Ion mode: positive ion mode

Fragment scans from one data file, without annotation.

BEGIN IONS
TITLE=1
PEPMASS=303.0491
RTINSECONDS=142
303.0491 100
END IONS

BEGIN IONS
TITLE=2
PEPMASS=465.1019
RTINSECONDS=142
303.0497 100
END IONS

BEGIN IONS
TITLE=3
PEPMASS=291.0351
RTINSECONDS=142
79.0217 100
92.0265 48
END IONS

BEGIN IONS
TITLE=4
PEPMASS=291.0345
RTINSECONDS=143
291.0346 100
END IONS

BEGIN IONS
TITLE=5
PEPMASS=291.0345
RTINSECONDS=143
79.0215 100
92.0272 44
END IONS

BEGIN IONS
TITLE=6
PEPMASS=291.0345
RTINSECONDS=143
79.0216 100
END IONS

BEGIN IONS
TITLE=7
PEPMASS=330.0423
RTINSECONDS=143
92.0300 100
303.0487 66
79.0216 65
291.0359 64
END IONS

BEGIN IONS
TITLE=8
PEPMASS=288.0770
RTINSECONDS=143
288.0770 100
END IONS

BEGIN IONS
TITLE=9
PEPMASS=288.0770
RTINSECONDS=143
258.0758 100
249.0699 90
79.0218 26
182.0336 21
END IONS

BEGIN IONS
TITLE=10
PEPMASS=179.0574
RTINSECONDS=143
163.1327 100
179.0574 66
END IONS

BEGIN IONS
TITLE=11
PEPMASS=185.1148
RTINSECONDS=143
185.1149 100
79.0218 25
168.9618 14
145.9860 13
124.9904 12
123.9915 12
78.0141 9
62.0192 8
154.9931 7
150.9513 6
84.9600 5
117.9798 4
153.9592 4
114.9860 4
115.9807 4
81.0175 4
144.9877 3
END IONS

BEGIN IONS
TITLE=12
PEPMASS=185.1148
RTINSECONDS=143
185.1149 100
79.0217 54
123.9915 28
145.9857 26
124.9903 24
168.9617 17
62.0192 16
78.0139 16
84.9601 13
150.9509 12
117.9793 11
144.9878 11
154.9930 10
146.9812 9
92.0295 8
137.9774 7
END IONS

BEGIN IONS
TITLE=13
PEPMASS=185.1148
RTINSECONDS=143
185.1148 100
79.0217 79
168.9615 34
123.9915 33
145.9863 30
124.9900 28
62.0191 27
78.0138 24
144.9885 18
154.9931 17
153.9597 15
115.9822 14
150.9510 13
62.9906 13
84.9602 12
114.9863 12
117.9800 11
END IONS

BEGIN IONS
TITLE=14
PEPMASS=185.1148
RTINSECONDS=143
79.0216 100
145.9854 54
168.9611 46
185.1151 42
124.9905 41
78.0138 38
154.9928 37
62.0190 37
123.9917 30
117.9794 30
84.9599 29
144.9881 25
150.9507 25
153.9591 21
146.9809 18
115.9824 16
END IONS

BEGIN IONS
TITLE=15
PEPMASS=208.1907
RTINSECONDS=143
84.9599 100
185.9644 47
92.0303 42
79.0215 39
143.9968 37
END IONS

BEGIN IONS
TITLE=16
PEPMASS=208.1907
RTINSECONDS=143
84.9601 100
79.0216 32
143.9969 32
185.9649 28
END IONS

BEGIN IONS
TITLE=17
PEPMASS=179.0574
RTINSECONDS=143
116.0052 100
117.0029 86
101.0033 54
147.0048 31
79.0217 30
126.0083 20
125.0106 19
107.9977 14
140.0104 13
118.0015 12
137.9992 11
107.0000 9
86.0040 9
108.9951 7
118.9995 7
92.0270 6
95.0089 6
163.0278 5
146.0073 4
152.9663 3
56.9655 3
150.9514 3
134.9560 3
87.0019 3
76.9988 3
61.0114 3
149.0572 3
127.0070 3
END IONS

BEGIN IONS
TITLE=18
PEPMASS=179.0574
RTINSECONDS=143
117.0029 100
116.0052 87
101.0033 67
79.0217 39
147.0047 35
125.0106 17
126.0081 16
140.0104 14
106.9999 13
107.9978 12
118.0014 12
118.9999 9
86.0039 9
108.9952 7
137.9994 7
146.0070 7
149.0561 6
163.0280 5
95.0093 5
175.0643 4
56.9656 4
150.9512 4
152.9668 3
168.9619 3
61.0113 3
63.9984 3
134.9567 3
167.0595 3
END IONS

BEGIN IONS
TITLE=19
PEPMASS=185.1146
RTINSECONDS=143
185.1147 100
79.0216 33
145.9859 18
124.9899 17
62.0191 16
123.9914 16
168.9620 14
154.9931 13
78.0136 10
144.9876 9
117.9795 8
150.9507 7
62.9904 6
92.0270 6
81.0174 5
153.9593 5
116.9713 5
84.9604 5
61.0111 4
END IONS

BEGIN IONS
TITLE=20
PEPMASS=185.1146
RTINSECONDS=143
185.1145 100
79.0216 32
124.9906 17
123.9914 15
145.9855 15
62.0191 14
168.9612 12
78.0137 12
117.9794 10
84.9599 10
154.9926 9
146.9814 6
114.9859 6
153.9590 6
150.9510 6
END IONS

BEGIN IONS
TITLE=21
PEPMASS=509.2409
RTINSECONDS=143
509.2409 100
END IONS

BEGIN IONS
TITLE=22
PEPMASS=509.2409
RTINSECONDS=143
79.0216 100
233.1529 16
END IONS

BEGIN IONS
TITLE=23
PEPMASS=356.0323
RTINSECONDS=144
356.0323 100
355.0249 8
END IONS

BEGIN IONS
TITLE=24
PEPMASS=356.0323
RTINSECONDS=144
163.0387 100
79.0216 24
304.9997 20
351.0052 12
135.0438 11
145.0282 10
164.0421 9
117.0332 5
332.9948 5
323.0099 3
286.9881 3
89.0388 3
92.0269 2
214.9716 2
346.9929 2
118.9471 2
314.9847 2
307.0154 2
136.9577 2
END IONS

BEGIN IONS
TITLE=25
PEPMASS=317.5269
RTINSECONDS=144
163.0388 100
304.9997 23
135.0439 19
145.0283 12
164.0420 12
79.0216 10
89.0386 8
117.0334 7
225.0058 4
209.0123 4
136.9580 4
286.9889 3
306.0033 3
END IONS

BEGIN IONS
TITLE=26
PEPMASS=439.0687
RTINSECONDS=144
317.0254 100
439.0687 77
356.0323 45
318.0246 17
282.0137 15
277.0373 15
231.0318 13
357.0310 11
392.9971 6
434.0246 5
355.0505 5
278.0182 5
437.0533 4
355.0252 4
319.0196 3
278.0403 2
232.0350 1
END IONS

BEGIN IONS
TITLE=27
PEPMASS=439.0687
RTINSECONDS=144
163.0389 100
145.0284 10
135.0438 10
117.0333 2
END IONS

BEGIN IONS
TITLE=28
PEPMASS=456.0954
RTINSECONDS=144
163.0388 100
145.0283 8
135.0440 5
92.0309 3
231.0316 3
92.0250 3
END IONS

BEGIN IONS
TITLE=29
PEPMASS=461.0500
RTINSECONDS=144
456.0954 100
317.0254 49
461.0500 46
439.0687 37
356.0323 22
457.1006 19
318.0246 8
282.0137 7
277.0373 7
440.0719 7
454.0798 7
458.0957 6
231.0318 6
357.0310 5
459.0352 3
458.0438 3
392.9971 3
434.0246 3
355.0505 3
278.0182 2
355.0252 2
441.0674 2
319.0196 1
459.0989 1
END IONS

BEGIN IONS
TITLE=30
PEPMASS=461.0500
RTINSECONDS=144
461.0504 100
299.0191 88
253.0136 63
163.0388 16
257.0436 5
285.0396 5
92.0253 4
END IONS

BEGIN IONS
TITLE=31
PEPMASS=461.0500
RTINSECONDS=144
461.0502 100
299.0191 71
253.0138 46
257.0440 33
285.0382 14
163.0386 14
253.0383 4
END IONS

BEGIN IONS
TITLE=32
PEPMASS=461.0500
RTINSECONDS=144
461.0506 100
299.0193 67
253.0136 47
163.0390 19
92.0257 14
END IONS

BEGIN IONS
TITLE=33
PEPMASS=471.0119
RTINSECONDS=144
456.0954 100
317.0254 49
461.0504 45
439.0687 37
356.0323 22
457.1006 19
471.0119 12
462.0535 10
318.0246 8
282.0137 7
277.0373 7
440.0719 7
454.0798 7
458.0957 6
231.0318 6
357.0310 5
459.0352 3
463.0529 3
458.0438 3
392.9971 3
434.0246 3
355.0505 3
278.0182 2
355.0252 2
441.0674 2
319.0196 1
459.0989 1
END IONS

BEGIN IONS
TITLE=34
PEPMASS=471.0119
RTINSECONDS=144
304.9995 100
392.9968 59
411.0078 45
351.0061 43
332.9936 29
163.0390 22
149.0231 22
365.0072 20
286.9893 19
END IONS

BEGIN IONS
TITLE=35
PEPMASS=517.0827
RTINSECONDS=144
517.0828 100
456.0954 65
317.0254 31
461.0504 29
439.0687 24
356.0323 14
457.1006 12
471.0119 8
462.0535 7
497.0493 6
318.0246 5
282.0137 5
515.0671 5
277.0373 5
440.0719 4
454.0798 4
458.0957 4
231.0318 4
357.0310 4
484.1266 2
459.0352 2
463.0529 2
458.0438 2
392.9971 2
434.0246 2
355.0505 2
498.0495 2
472.0152 2
END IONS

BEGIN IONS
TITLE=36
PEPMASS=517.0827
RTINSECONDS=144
163.0390 100
79.0219 8
145.0287 7
135.0441 6
END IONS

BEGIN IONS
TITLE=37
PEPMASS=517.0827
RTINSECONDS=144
163.0388 100
79.0215 14
92.0269 9
135.0437 7
231.0319 7
145.0297 5
END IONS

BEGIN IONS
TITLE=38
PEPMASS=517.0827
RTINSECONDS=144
163.0388 100
92.0293 22
79.0216 13
231.0323 12
END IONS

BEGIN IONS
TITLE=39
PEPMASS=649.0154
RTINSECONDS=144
517.0828 100
456.0954 65
317.0254 31
461.0504 29
518.0858 25
439.0687 24
356.0323 14
457.1006 12
519.0811 11
649.0156 9
471.0119 8
571.0014 7
462.0535 7
633.0436 7
497.0493 6
318.0246 5
282.0137 5
515.0671 5
277.0373 5
440.0719 4
454.0798 4
458.0957 4
231.0318 4
639.0610 4
357.0310 4
520.0834 2
484.1266 2
459.0352 2
END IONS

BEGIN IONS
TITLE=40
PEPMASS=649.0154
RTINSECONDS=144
464.9929 100
163.0384 42
543.0107 28
239.9722 12
END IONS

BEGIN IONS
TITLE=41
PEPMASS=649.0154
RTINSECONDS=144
464.9943 100
163.0391 40
543.0038 20
302.9630 16
END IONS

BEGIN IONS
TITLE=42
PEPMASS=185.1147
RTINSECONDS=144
185.1147 100
163.1327 23
179.0574 15
180.1593 13
END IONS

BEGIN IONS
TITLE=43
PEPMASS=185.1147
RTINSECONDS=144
185.1147 100
79.0217 11
145.9855 6
78.0137 6
62.0192 5
164.1079 5
124.9906 5
123.9914 5
168.9616 4
144.9878 4
84.9599 3
150.9510 3
154.9937 3
117.9796 3
92.0294 2
116.9714 2
END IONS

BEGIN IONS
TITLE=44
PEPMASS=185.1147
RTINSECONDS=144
185.1147 100
79.0216 24
164.1068 14
145.9857 14
168.9620 12
62.0191 11
124.9903 10
123.9915 10
78.0139 8
114.9859 5
150.9506 5
115.9841 5
154.9933 5
84.9599 5
144.9879 4
81.0174 4
62.9905 4
117.9795 4
153.9595 4
61.0111 3
END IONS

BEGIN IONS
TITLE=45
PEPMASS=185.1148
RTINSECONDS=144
185.1148 100
79.0218 43
145.9859 29
124.9899 23
123.9914 19
62.0191 18
168.9616 18
78.0139 15
154.9933 11
144.9881 10
150.9511 10
114.9860 9
153.9591 7
117.9795 6
137.9769 6
END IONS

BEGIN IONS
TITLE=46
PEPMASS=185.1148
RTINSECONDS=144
185.1148 100
79.0217 68
123.9913 47
145.9859 38
124.9900 35
168.9617 29
62.0191 25
78.0138 23
144.9879 19
114.9862 17
154.9931 15
117.9796 15
115.9818 15
84.9601 13
153.9589 13
150.9510 12
146.9810 11
62.9905 10
92.0298 10
81.0175 10
116.9718 9
END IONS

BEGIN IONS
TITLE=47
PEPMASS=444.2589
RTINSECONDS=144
444.2589 100
169.1221 88
170.1254 9
END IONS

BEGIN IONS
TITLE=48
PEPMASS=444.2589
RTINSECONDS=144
163.0388 100
444.2605 44
70.0657 30
274.1274 21
92.0255 20
END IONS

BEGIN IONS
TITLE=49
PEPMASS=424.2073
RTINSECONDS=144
424.2073 100
422.2019 17
END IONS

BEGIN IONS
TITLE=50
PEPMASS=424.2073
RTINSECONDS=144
424.2071 100
91.0548 22
END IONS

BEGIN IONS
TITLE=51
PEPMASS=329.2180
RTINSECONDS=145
329.2183 100
END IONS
